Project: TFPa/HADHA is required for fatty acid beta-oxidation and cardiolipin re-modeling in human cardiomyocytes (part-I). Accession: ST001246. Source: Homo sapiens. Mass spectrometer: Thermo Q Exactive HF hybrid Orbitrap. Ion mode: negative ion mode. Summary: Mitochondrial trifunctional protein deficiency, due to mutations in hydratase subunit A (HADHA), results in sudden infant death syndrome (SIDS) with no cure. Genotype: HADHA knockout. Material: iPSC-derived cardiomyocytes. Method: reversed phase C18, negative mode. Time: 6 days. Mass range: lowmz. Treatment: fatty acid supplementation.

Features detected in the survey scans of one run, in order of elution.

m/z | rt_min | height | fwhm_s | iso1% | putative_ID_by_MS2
810.5303 | 4.52 | 5.5e6 | 4 | 50 |
847.4444 | 4.52 | 1.2e6 | 3 | 57 |
861.5510 | 4.52 | 7.8e6 | 5 | 51 | PI 36:2, C45H83O13P [M-H]-
239.0594 | 4.52 | 2.1e6 | 3 | - |
836.5457 | 4.55 | 7.3e6 | 5 | 48 | PS 40:5, C46H80NO10P [M-H]-
840.5770 | 4.56 | 4.4e6 | 3 | 52 |
826.5625 | 4.56 | 1.5e6 | 3 | 47 |
134.8934 | 4.57 | 1.3e6 | 2 | - |
786.5302 | 4.59 | 9.2e6 | 4 | 47 | PS 36:2, C42H78NO10P [M-H]-
761.5825 | 4.63 | 3.3e7 | 4 | 47 |
747.5671 | 4.63 | 7.9e6 | 4 | 45 |
814.5615 | 4.63 | 2.1e6 | 4 | 51 | PC 34:3, C42H78NO8P [M+CH3COO]-
762.5094 | 4.63 | 1.7e6 | 7 | 41 |
100.9323 | 4.69 | 2.6e6 | 1 | - |
134.8935 | 4.69 | 1.8e6 | 3 | - |
773.5350 | 4.71 | 1.4e7 | 2 | 51 | PG 36:2, C42H79O10P [M-H]-
505.3753 | 4.71 | 9.3e6 | 8 | 38 |
158.9745 | 4.71 | 8.8e6 | 6 | 3 |
801.5664 | 4.71 | 8.2e6 | 4 | 49 | PG 38:2, C44H83O10P [M-H]-
775.5507 | 4.71 | 8.0e6 | 4 | 49 | PG 36:1, C42H81O10P [M-H]-
100.9323 | 4.71 | 5.3e6 | 7 | - |
659.5138 | 4.71 | 1.8e6 | 3 | 42 |
115.9195 | 4.71 | 1.2e6 | 5 | - |
887.5666 | 4.72 | 6.1e7 | 4 | 54 | PI 38:3, C47H85O13P [M-H]-
764.5464 | 4.72 | 5.7e6 | 4 | 46 | PC 30:0, C38H76NO8P [M+CH3COO]-
750.5306 | 4.72 | 3.7e6 | 4 | 45 | PC 30:0, C38H76NO8P [M+HCOO]-
795.5385 | 4.72 | 3.2e6 | 3 | - |
861.5507 | 4.72 | 1.9e6 | 3 | - |
812.5457 | 4.74 | 1.9e8 | 2 | 51 |
836.5455 | 4.74 | 2.9e7 | 3 | 48 | PS 40:5, C46H80NO10P [M-H]-
367.2439 | 4.74 | 2.0e7 | 4 | 20 |
786.5302 | 4.74 | 1.6e7 | 3 | 48 | PS 36:2, C42H78NO10P [M-H]-
913.5824 | 4.74 | 1.2e7 | 2 | 56 | PI 40:4, C49H87O13P [M-H]-
871.5716 | 4.74 | 1.1e7 | 3 | 49 | C47H84O12P-
889.5731 | 4.74 | 9.9e6 | 4 | 27 |
810.5303 | 4.74 | 7.4e6 | 3 | 53 |
794.5352 | 4.74 | 6.8e6 | 3 | - | C44H77NO9P-
760.5145 | 4.74 | 4.6e6 | 3 | 42 | PS 34:1, C40H76NO10P [M-H]-
885.5506 | 4.74 | 4.5e6 | 3 | 50 |
770.5361 | 4.74 | 4.3e6 | 3 | 43 | C42H78NO9P [M-H]-
897.5871 | 4.74 | 3.6e6 | 2 | 59 |
744.5203 | 4.74 | 3.3e6 | 4 | 52 | C40H76NO9P [M-H]-
392.2917 | 4.74 | 2.7e6 | 6 | 13 |
834.5288 | 4.74 | 2.7e6 | 3 | 69 |
325.1842 | 4.74 | 2.6e6 | 4 | 23 |
720.4982 | 4.74 | 2.6e6 | 3 | - | PE O-36:6, C41H72NO7P [M-H]-
485.2729 | 4.74 | 2.5e6 | 3 | 39 |
203.1363 | 4.74 | 2.1e6 | 2 | 14 |
311.1687 | 4.74 | 1.9e6 | 4 | 19 |
862.5562 | 4.74 | 1.8e6 | 4 | 37 |
787.5963 | 4.74 | 1.7e6 | 3 | 40 |
712.4933 | 4.74 | 1.7e6 | 2 | 52 |
139.0059 | 4.74 | 1.6e6 | 5 | - |
331.2674 | 4.74 | 1.6e6 | 3 | 27 |
820.5494 | 4.74 | 1.4e6 | 3 | 83 |
738.5092 | 4.74 | 1.4e6 | 4 | 35 |
158.9381 | 4.74 | 1.4e6 | 3 | - |
339.1999 | 4.74 | 1.2e6 | 4 | 19 |
796.5435 | 4.74 | 1.1e6 | 3 | - |
203.1424 | 4.74 | 1.1e6 | 3 | - |
847.5713 | 4.74 | 1.1e6 | 2 | 50 |
116.9273 | 4.75 | 2.8e6 | 4 | - |
394.2629 | 4.76 | 2.6e6 | 5 | 18 |
134.8935 | 4.78 | 2.2e6 | 2 | - |
492.3622 | 4.79 | 1.4e6 | 9 | - |
777.5529 | 4.79 | 1.2e6 | 8 | 27 |
449.3125 | 4.79 | 1.1e6 | 4 | 29 |
840.5769 | 4.83 | 3.1e7 | 4 | 49 |
887.5668 | 4.83 | 2.4e7 | 4 | 54 | PI 38:3, C47H85O13P [M-H]-
790.5616 | 4.83 | 8.2e6 | 8 | - |
826.5618 | 4.83 | 7.0e6 | 4 | - |
720.4983 | 4.83 | 5.6e6 | 5 | 48 | PE O-36:6, C41H72NO7P [M-H]-
913.5823 | 4.83 | 2.5e6 | 4 | 49 | PI 40:4, C49H87O13P [M-H]-
827.5648 | 4.85 | 3.2e6 | 4 | - |
791.5649 | 4.86 | 3.5e6 | 7 | 30 |
837.5502 | 4.86 | 1.5e6 | 4 | - |
746.5142 | 4.87 | 5.4e6 | 6 | 47 |
866.5929 | 4.89 | 5.4e6 | 5 | 52 | PC 38:5, C46H82NO8P [M+CH3COO]-
852.5770 | 4.89 | 1.3e6 | 4 | 51 | PC 38:5, C46H82NO8P [M+HCOO]-
838.5612 | 4.90 | 1.4e7 | 5 | 51 |
802.5617 | 4.93 | 8.0e6 | 5 | 47 |
816.5772 | 4.94 | 4.2e7 | 5 | 49 | PC 34:2, C42H80NO8P [M+CH3COO]-
738.5091 | 4.94 | 1.9e7 | 3 | 47 | PE 36:4, C41H74NO8P [M-H]-
863.5665 | 4.94 | 5.5e6 | 4 | 51 | PI 36:1, C45H85O13P [M-H]-
367.3580 | 4.97 | 4.0e6 | 4 | 27 |
842.5927 | 5.00 | 1.3e7 | 4 | 51 |
828.5773 | 5.00 | 3.2e6 | 4 | 50 |
749.5347 | 5.01 | 5.6e7 | 3 | 45 | PG 34:0, C40H79O10P [M-H]-
764.5245 | 5.02 | 2.3e7 | 4 | 50 | PE 38:5, C43H76NO8P [M-H]-
239.0593 | 5.02 | 1.3e6 | 3 | - |
134.8935 | 5.02 | 1.2e6 | 6 | - |
849.4601 | 5.02 | 1.1e6 | 3 | 65 |
567.5109 | 5.03 | 3.7e6 | 4 | 39 | C34H67N2O4-
313.0784 | 5.03 | 1.5e6 | 3 | 23 |
100.9323 | 5.03 | 1.5e6 | 6 | - |
714.5088 | 5.05 | 5.1e6 | 4 | 41 | PE 34:2, C39H74NO8P [M-H]-
491.3595 | 5.05 | 4.7e6 | 17 | - |
553.4953 | 5.05 | 2.4e6 | 3 | 33 |
788.5459 | 5.06 | 2.3e7 | 10 | 45 |
775.5504 | 5.06 | 5.6e6 | 5 | 47 | PG 36:1, C42H81O10P [M-H]-
746.5141 | 5.06 | 2.9e6 | 4 | 50 |
824.5823 | 5.08 | 2.8e6 | 4 | 52 |
100.9323 | 5.08 | 1.6e6 | 2 | - |
158.9745 | 5.10 | 5.6e6 | 4 | 3 |
134.8935 | 5.10 | 4.4e6 | 4 | - |
100.9323 | 5.10 | 4.3e6 | 3 | - |
814.5611 | 5.10 | 3.0e6 | 7 | 40 | PS 38:2, C44H82NO10P [M-H]-
445.3689 | 5.10 | 1.5e6 | 4 | 30 |
136.8905 | 5.10 | 1.3e6 | 4 | - |
772.5297 | 5.11 | 2.8e6 | 3 | 48 | C45H76NO7P [M-H]-
429.3737 | 5.11 | 1.5e6 | 4 | 35 |
740.5248 | 5.12 | 1.3e7 | 3 | 46 | PE 36:3, C41H76NO8P [M-H]-
850.5979 | 5.13 | 1.7e6 | 5 | 48 |
492.3621 | 5.13 | 1.5e6 | 17 | - |
134.8935 | 5.16 | 1.1e6 | 6 | - |
868.6084 | 5.17 | 1.6e6 | 4 | 61 | PC 38:4, C46H84NO8P [M+CH3COO]-
826.5982 | 5.18 | 3.7e6 | 3 | 53 | C46H85NO9P-
800.5823 | 5.18 | 1.5e6 | 3 | 46 | C42H80NO7P [M+CH3COO]-
812.5829 | 5.18 | 1.1e6 | 3 | 45 | C44H82NO7P [M+HCOO]-
722.5138 | 5.23 | 8.8e7 | 4 | 46 | C41H74NO7P [M-H]-
915.5974 | 5.24 | 1.3e6 | 4 | 52 | PI 40:3, C49H89O13P [M-H]-
789.6136 | 5.25 | 9.5e6 | 4 | 49 | C41H83N2O6P [M+CH3COO]-
775.5976 | 5.25 | 1.7e6 | 4 | 42 | SM 36:1;O2, C41H83N2O6P [M+HCOO]-
748.5294 | 5.28 | 9.1e7 | 5 | 47 | C43H76NO7P [M-H]-
868.6079 | 5.28 | 1.5e6 | 4 | 59 | PC 38:4, C46H84NO8P [M+CH3COO]-
792.5772 | 5.33 | 2.7e7 | 4 | 46 |
778.5615 | 5.33 | 5.4e6 | 4 | 48 |
840.5769 | 5.34 | 1.5e7 | 5 | 54 |
473.4000 | 5.34 | 8.2e6 | 3 | 36 |
698.5138 | 5.38 | 1.4e7 | 4 | 44 | C39H74NO7P [M-H]-
774.5452 | 5.38 | 5.8e6 | 8 | 51 | C45H78NO7P [M-H]-
751.5474 | 5.38 | 3.7e6 | 3 | 24 |
818.5927 | 5.41 | 7.1e7 | 5 | 49 |
724.5295 | 5.41 | 1.7e7 | 4 | 43 | C41H76NO7P [M-H]-
766.5401 | 5.41 | 1.2e7 | 8 | 48 |
804.5772 | 5.41 | 1.1e7 | 5 | 47 |
790.5403 | 5.41 | 6.2e6 | 3 | 51 |
740.5247 | 5.41 | 8.7e6 | 4 | 47 | PE 36:3, C41H76NO8P [M-H]-
736.5296 | 5.42 | 5.1e6 | 4 | 44 |
868.6085 | 5.45 | 6.0e6 | 4 | 58 | PC 38:4, C46H84NO8P [M+CH3COO]-
792.5541 | 5.45 | 3.7e6 | 5 | 51 | PE 40:5, C45H80NO8P [M-H]-
690.5085 | 5.45 | 2.0e6 | 4 | 37 | PE 32:0, C37H74NO8P [M-H]-
854.5926 | 5.45 | 1.5e6 | 4 | 53 |
844.6084 | 5.47 | 1.6e7 | 7 | 50 | PC 36:2, C44H84NO8P [M+CH3COO]-
572.4819 | 5.47 | 4.4e6 | 3 | 37 |
830.5930 | 5.47 | 4.1e6 | 7 | 47 | PC 36:2, C44H84NO8P [M+HCOO]-
596.5265 | 5.48 | 3.5e7 | 4 | 40 | Cer 34:1;O2, C34H67NO3 [M+CH3COO]-
536.5045 | 5.48 | 2.4e6 | 4 | 40 |
582.5108 | 5.49 | 1.7e7 | 4 | 38 | C35H68NO5-
599.5010 | 5.49 | 2.9e6 | 4 | 33 |
716.5246 | 5.52 | 1.7e7 | 4 | 43 | PE 34:1, C39H76NO8P [M-H]-
736.5296 | 5.54 | 2.3e6 | 4 | 44 |
816.5771 | 5.56 | 1.3e6 | 7 | - | PS 38:1, C44H84NO10P [M-H]-
766.5401 | 5.59 | 8.5e7 | 4 | 49 |
742.5405 | 5.59 | 1.8e7 | 5 | 47 |
792.5556 | 5.59 | 5.4e6 | 4 | 49 | PE 40:5, C45H80NO8P [M-H]-
622.5420 | 5.59 | 4.6e6 | 4 | 46 |
608.5266 | 5.59 | 2.7e6 | 4 | 41 | C37H70NO5-
100.9323 | 5.61 | 2.3e6 | 10 | - |
744.5469 | 5.61 | 1.9e6 | 8 | - |
776.5823 | 5.62 | 1.4e6 | 4 | 49 | PC O-32:1, C40H80NO7P [M+CH3COO]-
158.9745 | 5.67 | 3.3e6 | 16 | - |
802.5982 | 5.67 | 1.8e6 | 4 | 49 |
774.5454 | 5.67 | 1.4e6 | 3 | 56 |
750.5453 | 5.69 | 3.3e7 | 5 | 47 |
595.5425 | 5.69 | 1.6e7 | 4 | 40 | C36H71N2O4-
581.5268 | 5.69 | 1.1e7 | 4 | 39 | C35H69N2O4-
724.5298 | 5.69 | 8.5e6 | 4 | 49 |
778.5984 | 5.69 | 2.5e6 | 4 | 56 | C40H82NO7P [M+CH3COO]-
598.5170 | 5.69 | 2.1e6 | 4 | 36 |
571.4979 | 5.69 | 1.3e6 | 4 | 29 |
395.3893 | 5.72 | 4.1e6 | 5 | 27 |
870.6243 | 5.74 | 2.1e6 | 5 | 49 | PC 38:3, C46H86NO8P [M+CH3COO]-
776.5610 | 5.75 | 4.4e6 | 4 | 51 | C45H80NO7P [M-H]-
805.6173 | 5.75 | 1.8e6 | 4 | - |
674.5137 | 5.77 | 5.8e6 | 4 | 42 | C37H74NO7P [M-H]-
804.6137 | 5.77 | 4.0e6 | 4 | - |
790.5976 | 5.77 | 1.5e6 | 4 | 47 |
100.9323 | 5.82 | 2.7e6 | 2 | - |
550.5203 | 5.82 | 1.4e6 | 4 | 37 |
610.5421 | 5.83 | 1.9e7 | 4 | 42 | Cer 35:1;O2, C35H69NO3 [M+CH3COO]-
596.5266 | 5.83 | 1.8e7 | 4 | 40 | Cer 35:1;O2, C35H69NO3 [M+HCOO]-
586.4978 | 5.83 | 4.3e6 | 5 | 38 |
710.5043 | 5.83 | 1.8e6 | 4 | 53 |
700.5296 | 5.84 | 2.8e7 | 4 | 45 | C39H76NO7P [M-H]-
613.5166 | 5.84 | 6.6e6 | 4 | 42 |
158.9745 | 5.84 | 4.3e6 | 12 | 3 |
212.0865 | 5.85 | 1.1e6 | 368 | - |
750.5453 | 5.85 | 6.5e7 | 4 | 47 | C43H78NO7P [M-H]-
768.5558 | 5.85 | 7.4e6 | 4 | 49 | PE 38:3, C43H80NO8P [M-H]-
100.9323 | 5.85 | 3.6e6 | 7 | - |
726.5456 | 5.90 | 1.1e7 | 5 | 43 | C41H78NO7P [M-H]-
776.5611 | 5.90 | 7.6e6 | 4 | 50 | C45H80NO7P [M-H]-
817.6456 | 5.92 | 2.5e6 | 3 | 53 | C43H87N2O6P [M+CH3COO]-
820.6088 | 5.96 | 5.8e6 | 4 | 48 | PC 34:0, C42H84NO8P [M+CH3COO]-
806.5930 | 5.97 | 2.0e6 | 4 | 56 |
100.9323 | 6.00 | 1.5e6 | 5 | - |
869.6766 | 6.00 | 1.1e6 | 4 | 54 | C49H94N2O8P-
794.5718 | 6.04 | 4.3e6 | 5 | 54 | PE 40:4, C45H82NO8P [M-H]-
768.5560 | 6.05 | 2.8e7 | 4 | 48 | PE 38:3, C43H80NO8P [M-H]-
